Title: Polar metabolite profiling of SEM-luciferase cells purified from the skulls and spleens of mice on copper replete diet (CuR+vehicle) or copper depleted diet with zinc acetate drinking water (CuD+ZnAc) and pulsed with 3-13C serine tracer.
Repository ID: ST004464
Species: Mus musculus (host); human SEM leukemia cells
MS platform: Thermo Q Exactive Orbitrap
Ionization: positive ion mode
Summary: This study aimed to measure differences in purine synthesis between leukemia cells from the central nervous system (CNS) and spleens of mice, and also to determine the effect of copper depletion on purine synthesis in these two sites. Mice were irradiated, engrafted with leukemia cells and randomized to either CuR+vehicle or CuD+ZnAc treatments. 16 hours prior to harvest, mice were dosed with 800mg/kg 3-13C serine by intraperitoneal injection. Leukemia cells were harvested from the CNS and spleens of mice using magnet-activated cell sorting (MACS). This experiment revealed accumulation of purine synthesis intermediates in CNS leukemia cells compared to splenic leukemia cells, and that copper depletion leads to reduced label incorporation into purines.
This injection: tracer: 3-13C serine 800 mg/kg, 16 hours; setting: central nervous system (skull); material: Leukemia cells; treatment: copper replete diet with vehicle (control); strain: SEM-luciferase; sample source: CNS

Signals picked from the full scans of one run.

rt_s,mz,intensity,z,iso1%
12,74.096,1.2e7,-,-
34,74.096,1.2e7,-,-
37,124.086,7.3e6,1,6
47,144.927,1.7e6,-,-
54,124.086,6.3e6,-,-
68,128.953,3.7e6,-,-
71,85.076,1.7e6,-,-
72,124.086,8.9e6,1,6
74,74.096,8.5e6,-,-
96,112.086,1.7e6,-,-
99,836.515,1.4e6,1,70
100,904.562,4.2e6,1,58
100,790.528,2.2e6,1,54
100,788.512,1.8e6,1,52
100,627.500,1.7e6,1,41
100,812.512,1.6e6,1,61
105,124.086,2.0e7,-,-
105,768.520,4.7e6,1,53
105,724.494,2.0e6,1,44
105,84.507,1.9e6,-,-
105,856.554,1.8e6,1,54
105,87.399,1.7e6,-,-
105,902.365,1.7e6,1,55
106,760.552,8.6e7,1,48
106,786.568,6.5e7,1,48
106,810.568,4.7e7,1,50
106,782.537,3.9e7,1,49
106,758.537,3.7e7,1,48
106,784.552,3.4e7,1,47
106,808.552,3.2e7,1,51
106,788.582,2.9e7,1,45
106,806.537,1.3e7,1,53
106,834.568,9.3e6,1,48
106,832.553,9.3e6,1,49
106,836.585,7.2e6,1,52
106,768.557,5.9e6,-,-
106,756.521,5.1e6,1,46
106,796.588,5.0e6,1,57
106,794.573,4.0e6,-,-
106,830.537,3.2e6,1,64
106,84.508,2.9e6,-,-
106,752.526,2.7e6,1,57
106,766.505,2.5e6,1,64
106,557.161,2.5e6,1,29
106,858.570,2.3e6,1,49
106,854.539,2.2e6,1,55
106,744.519,2.1e6,1,46
106,766.541,1.6e6,1,46
106,774.567,1.6e6,-,-
106,860.586,1.6e6,1,50
106,804.520,1.5e6,1,53
106,770.570,1.5e6,1,46
106,90.066,1.5e6,-,-
106,772.552,1.5e6,1,47
107,442.011,2.4e6,1,22
107,446.966,1.7e6,-,-
108,706.504,4.0e6,1,48
108,780.521,3.5e6,1,57
108,746.572,3.4e6,1,49
108,84.507,2.1e6,-,-
108,772.588,1.5e6,1,54
110,732.520,2.8e7,1,46
110,703.541,1.7e7,1,47
110,311.173,4.7e6,1,21
110,769.561,3.0e6,-,-
110,730.504,2.9e6,1,49
110,718.540,2.1e6,1,52
110,763.562,2.1e6,-,-
110,746.534,2.1e6,1,47
110,795.577,2.0e6,-,-
110,602.339,1.5e6,-,-
111,393.266,2.0e7,1,21
111,421.294,1.0e7,1,22
111,376.240,9.3e6,1,23
111,449.322,4.4e6,1,32
111,356.226,3.7e6,1,20
111,434.287,3.6e6,1,22
111,744.556,2.1e6,1,52
111,85.076,2.0e6,-,-
111,440.332,1.9e6,-,-
111,396.310,1.8e6,-,-
111,477.350,1.7e6,-,-
111,484.354,1.7e6,1,27
111,646.366,1.5e6,-,-
112,352.289,1.6e6,-,-
114,701.525,3.1e6,-,-
114,473.980,1.6e6,-,-
115,468.945,2.9e6,-,-
115,308.267,1.5e6,1,22
117,427.364,2.0e6,1,23
118,124.086,2.5e7,-,-
118,524.337,6.8e6,-,-
118,358.184,6.1e6,1,25
118,379.229,1.9e6,2,48
118,401.240,1.7e6,2,42
118,780.426,1.6e6,-,-
119,377.213,1.7e6,2,43
120,400.320,7.6e6,-,-
120,696.404,3.9e6,1,38
120,264.071,2.4e6,1,13
120,357.219,2.1e6,-,-
120,421.236,1.5e6,2,38
121,564.325,1.8e7,1,29
121,608.350,1.3e7,1,29
121,652.377,8.8e6,1,28
121,648.345,7.9e6,1,29
121,692.372,5.3e6,1,38
121,736.399,2.6e6,1,42
121,289.239,2.1e6,1,19
121,525.341,2.0e6,1,21
121,740.431,1.9e6,1,41
121,522.322,1.8e6,-,-
121,426.334,1.8e6,1,28
122,604.319,9.3e6,1,30
123,520.299,2.0e7,1,24
123,226.177,7.8e6,1,15
123,244.184,5.6e6,1,15
123,496.309,4.4e6,-,-
123,459.041,2.8e6,1,23
123,648.224,2.4e6,1,44
123,401.323,2.1e6,-,-
123,398.304,1.5e6,1,33
125,560.293,9.9e6,1,29
125,372.291,2.5e6,1,26
126,477.280,4.6e6,-,-
128,516.268,9.0e6,1,27
128,251.179,1.9e6,-,-
128,212.162,1.6e6,-,-
129,432.254,2.4e7,1,20
129,476.277,2.2e7,-,-
129,472.246,7.0e6,1,24
129,149.059,2.2e6,-,-
129,371.208,1.9e6,-,-
129,343.279,1.6e6,-,-
130,124.086,4.1e7,1,7
130,388.234,2.3e7,1,17
130,85.076,2.3e6,-,-
130,500.276,1.6e6,-,-
131,344.211,2.1e7,1,16
131,428.223,4.4e6,1,18
131,98.071,2.4e6,-,-
131,222.028,1.6e6,-,-
133,327.187,3.8e6,1,13
133,238.094,2.4e6,-,-
133,180.101,2.0e6,-,-
133,384.203,1.9e6,-,-
133,328.219,1.7e6,-,-
134,300.190,1.1e7,1,12
134,283.165,6.9e6,1,14
135,288.207,6.2e6,1,15
135,224.080,2.2e6,-,-
138,239.144,9.9e6,1,11
138,256.169,2.3e6,-,-
138,284.197,1.8e6,-,-
141,196.096,1.8e6,-,-
143,195.122,1.3e7,1,10
143,192.158,1.0e7,1,9
143,268.952,3.6e6,1,8
143,240.176,2.3e6,-,-
146,114.091,2.8e6,-,-
148,260.178,4.9e6,1,15
149,416.998,1.9e6,1,19
149,167.081,1.6e6,-,-
153,151.096,4.7e6,1,8
153,130.086,2.8e6,-,-
153,138.091,1.4e6,-,-
156,124.086,1.0e7,-,-
161,221.107,1.7e6,-,-
165,246.164,5.3e6,1,13
166,472.886,2.0e6,1,18
169,123.055,1.1e7,1,6
169,130.158,7.1e6,-,-
169,204.121,2.4e6,1,13
170,98.071,1.6e6,-,-
173,878.848,3.1e6,1,40
174,466.878,9.0e6,1,17
175,445.952,1.7e8,1,17
175,450.907,2.7e7,1,16
175,477.920,8.1e6,1,17
175,873.893,4.9e6,1,39
175,846.875,3.7e6,1,33
175,473.980,2.9e6,1,21
175,410.918,2.7e6,-,-
175,482.875,1.6e6,1,18
177,124.086,8.1e6,1,6
178,232.150,1.8e8,1,12
182,185.091,2.8e6,1,11
185,124.086,6.6e6,-,-
187,647.424,2.0e7,1,46
187,816.900,2.8e6,1,30
188,434.909,1.9e6,-,-
188,841.920,1.8e6,-,-
188,73.076,1.4e6,-,-
203,220.115,3.5e7,1,10
204,130.158,6.4e6,-,-
209,218.135,9.8e6,1,12
209,124.086,4.3e6,-,-
211,180.086,2.8e6,1,10
211,129.104,1.5e6,-,-
213,241.150,2.7e6,1,14
215,130.158,7.0e6,-,-
220,136.061,2.4e6,1,12
224,74.096,2.1e6,-,-
226,114.066,1.3e7,1,6
227,117.084,6.5e6,-,-
228,120.080,7.3e7,1,9
228,129.104,8.2e6,-,-
228,172.106,2.0e6,-,-
229,166.085,1.1e8,1,10
229,176.113,1.9e7,-,-
229,289.045,1.9e7,1,12
229,118.065,2.0e6,1,10
229,103.054,1.9e6,1,12
229,175.109,1.8e6,-,-
230,339.329,1.7e6,-,-
234,124.086,2.3e6,-,-
235,132.101,1.7e6,-,-
239,809.946,2.6e7,1,34
240,413.983,1.3e8,1,16
240,378.949,1.8e6,-,-
240,86.096,1.6e6,-,-
242,338.327,6.5e6,-,-
242,124.086,2.9e6,-,-
243,130.158,9.2e6,-,-
244,74.096,1.8e6,-,-
247,130.158,8.1e6,-,-
247,129.104,5.4e6,-,-
252,137.045,4.8e6,1,13
254,118.086,7.5e6,-,-
257,86.096,1.3e7,-,-
257,130.158,9.9e6,-,-
257,416.981,1.7e6,1,15
258,124.086,3.6e6,-,-
258,137.045,3.6e6,-,-
261,204.121,1.4e8,1,10
261,102.127,2.9e6,-,-
262,86.096,1.4e7,-,-
263,120.080,1.2e7,-,-
263,76.075,1.6e6,-,-
266,144.981,2.5e6,-,-
269,120.080,1.2e7,-,-
269,301.037,3.3e6,1,12
269,102.127,3.1e6,-,-
270,132.101,6.7e7,1,7
270,86.096,1.5e7,1,6
270,814.902,1.2e7,1,36
270,418.938,8.5e6,1,16
270,137.045,2.5e6,-,-
270,76.075,2.1e6,-,-
271,139.118,1.6e7,-,-
271,162.075,1.6e6,-,-
271,148.060,1.5e6,-,-
275,118.081,3.9e6,1,4
275,118.080,1.7e6,1,9
276,124.086,6.9e6,-,-
277,118.082,4.8e6,1,3
277,92.110,2.5e6,-,-
277,118.120,1.9e6,-,-
278,118.094,1.5e6,-,-
282,118.090,6.2e6,1,4
282,118.082,4.4e6,-,-
283,118.081,5.0e6,-,-
283,263.068,2.4e6,1,15
285,86.096,9.1e6,-,-
286,118.086,7.3e8,1,6
287,119.083,2.8e6,1,10
290,124.086,4.3e6,-,-
291,98.071,1.8e6,-,-
292,130.158,9.9e6,-,-
292,235.160,2.2e6,1,13
293,118.082,4.5e6,-,-
293,102.127,3.7e6,-,-
293,118.091,2.1e6,-,-
294,176.138,5.3e6,1,9
294,138.048,2.8e6,-,-
295,74.096,1.7e6,-,-
297,104.052,2.0e6,-,-
298,188.070,4.0e7,1,12
298,133.031,8.0e6,1,7
298,88.075,1.7e6,-,-
299,150.058,4.3e7,1,6
299,205.095,3.3e7,1,12
300,146.059,2.1e6,1,11
301,156.071,1.1e7,-,-
301,120.065,4.8e6,-,-
301,138.048,3.5e6,-,-
309,102.127,3.6e6,-,-
309,88.112,1.9e6,-,-
310,120.065,6.6e6,-,-
315,120.065,6.9e6,-,-
315,222.094,1.4e6,1,10
324,130.158,2.6e7,1,0
324,102.054,8.0e6,1,4
324,120.065,7.9e6,1,5
324,131.162,2.3e6,1,5
324,74.096,2.1e6,-,-
332,148.096,3.4e6,1,7
333,130.086,1.0e7,1,6
333,104.070,2.1e6,-,-
347,178.122,2.2e6,-,-
348,124.099,3.1e6,-,-
350,72.081,5.7e6,1,6
353,241.150,4.2e6,1,14
353,70.065,3.2e6,-,-
354,122.084,6.7e6,-,-
354,836.886,1.8e6,1,36
358,102.127,1.9e7,1,6
358,116.066,1.8e6,-,-
360,158.153,7.0e6,1,10
361,72.080,4.5e6,-,-
361,118.074,1.5e6,1,9
362,122.084,1.0e7,-,-
362,189.086,2.6e6,1,9
362,116.074,2.1e6,-,-
365,116.066,2.4e6,-,-
365,304.138,1.6e6,1,16
365,786.132,1.5e6,1,43
366,70.065,6.0e6,1,7
366,116.074,2.7e6,-,-
367,88.112,4.0e6,-,-
367,206.100,1.5e6,-,-
370,478.145,1.6e6,2,49
371,116.070,3.2e8,1,6
371,378.120,1.4e7,1,16
371,88.112,5.7e6,-,-
371,147.043,4.0e6,-,-
371,74.096,2.7e6,-,-
371,229.150,1.9e6,1,13
374,119.049,5.0e6,-,-
374,145.099,3.0e6,-,-
374,90.091,1.9e6,-,-
374,124.086,1.9e6,-,-
375,230.182,7.0e6,-,-
376,182.080,1.4e8,1,9
376,263.068,8.0e7,1,11
376,170.092,5.5e7,1,8
376,136.075,3.7e7,1,1
376,165.054,3.5e7,1,11
376,245.059,2.4e7,1,12
376,123.043,1.4e7,-,-
376,285.048,1.1e7,-,-
376,147.043,7.9e6,1,8
376,115.039,4.2e6,-,-
376,137.078,3.2e6,-,-
376,321.115,2.2e6,1,14
376,118.065,2.1e6,1,8
377,192.108,1.8e7,-,-
377,74.096,2.9e6,-,-
379,174.084,3.7e6,-,-
379,444.124,3.2e6,1,24
379,188.100,1.8e6,-,-
381,176.139,2.7e6,1,11
382,162.104,1.5e6,-,-
385,161.091,3.3e6,1,7
385,146.080,1.7e6,-,-
386,162.117,1.6e6,-,-
387,160.133,1.8e6,-,-
389,162.112,3.4e8,1,8
392,146.117,8.9e7,1,8
392,162.106,2.0e6,-,-
394,88.112,1.7e7,-,-
394,721.473,1.8e6,1,56
396,120.065,1.6e6,-,-
397,385.109,5.9e6,1,23
398,457.278,1.5e6,-,-
399,130.158,4.3e6,-,-
401,175.107,4.7e6,-,-
402,365.155,1.8e6,1,17
406,166.052,4.1e6,1,6
408,124.086,5.8e6,1,6
412,104.070,1.8e7,1,5
412,276.135,6.1e6,1,13
412,810.101,1.7e6,1,47
413,648.428,2.9e6,-,-
413,444.354,2.5e6,-,-
413,362.104,1.7e6,1,12
414,247.051,5.4e7,1,7
414,318.991,2.0e7,-,-
414,98.984,1.6e6,-,-
415,173.020,3.1e6,-,-
415,320.987,1.7e6,-,-
417,269.032,1.3e7,-,-
417,122.081,8.4e6,1,5
417,647.424,6.4e6,-,-
417,322.998,4.8e6,-,-
417,319.995,2.4e6,1,11
417,285.004,1.5e6,-,-
419,192.049,9.1e6,1,7
427,130.158,7.3e6,-,-
431,292.000,1.7e7,1,8
431,333.022,4.6e6,1,9
431,313.980,2.2e6,1,9
432,327.972,1.5e6,-,-
433,73.076,3.2e6,-,-
433,112.086,3.0e6,-,-
437,235.088,1.1e8,1,9
437,148.096,3.3e6,1,7
437,247.134,1.9e6,1,12
437,252.138,1.5e6,-,-
442,191.102,8.0e6,1,3
